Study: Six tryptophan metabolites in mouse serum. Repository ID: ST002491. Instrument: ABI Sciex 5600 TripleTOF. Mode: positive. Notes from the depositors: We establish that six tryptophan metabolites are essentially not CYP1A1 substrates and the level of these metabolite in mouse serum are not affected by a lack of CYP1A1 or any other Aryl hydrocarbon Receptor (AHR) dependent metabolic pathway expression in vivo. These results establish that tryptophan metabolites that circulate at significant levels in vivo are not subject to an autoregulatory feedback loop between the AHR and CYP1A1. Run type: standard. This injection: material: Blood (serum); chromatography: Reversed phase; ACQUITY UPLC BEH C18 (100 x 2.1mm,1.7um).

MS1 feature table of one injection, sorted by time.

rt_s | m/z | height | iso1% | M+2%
620 | 113.0584 | 6.0e1 | - | -
623 | 266.1721 | 1.0e3 | - | -
625 | 251.1628 | 9.3e1 | - | -
625 | 341.1950 | 7.1e1 | - | -
625 | 414.2672 | 6.2e1 | - | -
627 | 321.0043 | 9.0e2 | - | -
627 | 386.9931 | 9.1e1 | - | -
627 | 426.3069 | 8.2e1 | - | -
627 | 281.1361 | 7.4e1 | - | -
630 | 236.1635 | 6.2e2 | 10 | -
630 | 390.9867 | 5.7e2 | - | -
630 | 214.1792 | 2.6e2 | - | -
630 | 341.0959 | 1.5e2 | - | -
630 | 527.2980 | 1.3e2 | - | -
630 | 140.9959 | 1.3e2 | - | -
630 | 383.2054 | 1.3e2 | - | -
630 | 353.1545 | 1.2e2 | - | -
630 | 441.2052 | 1.1e2 | - | -
630 | 234.0964 | 9.6e1 | - | -
630 | 476.3014 | 8.8e1 | - | -
630 | 403.2248 | 8.4e1 | - | -
630 | 100.1118 | 6.3e1 | - | -
630 | 67.5223 | 6.1e1 | - | -
632 | 289.1269 | 1.7e2 | - | -
632 | 453.7799 | 1.2e2 | - | -
632 | 265.1784 | 1.2e2 | - | -
632 | 131.9671 | 1.1e2 | - | -
632 | 253.1409 | 1.1e2 | - | -
632 | 213.0878 | 1.1e2 | - | -
632 | 151.1107 | 1.1e2 | - | -
632 | 195.1361 | 1.1e2 | - | -
632 | 445.2773 | 1.0e2 | - | -
632 | 311.1454 | 8.8e1 | - | -
632 | 274.1700 | 8.5e1 | - | -
632 | 169.1209 | 8.2e1 | - | -
632 | 171.0634 | 8.2e1 | - | -
632 | 214.9151 | 7.6e1 | - | -
632 | 277.1405 | 7.1e1 | - | -
632 | 187.9228 | 6.8e1 | - | -
632 | 73.9444 | 6.7e1 | - | -
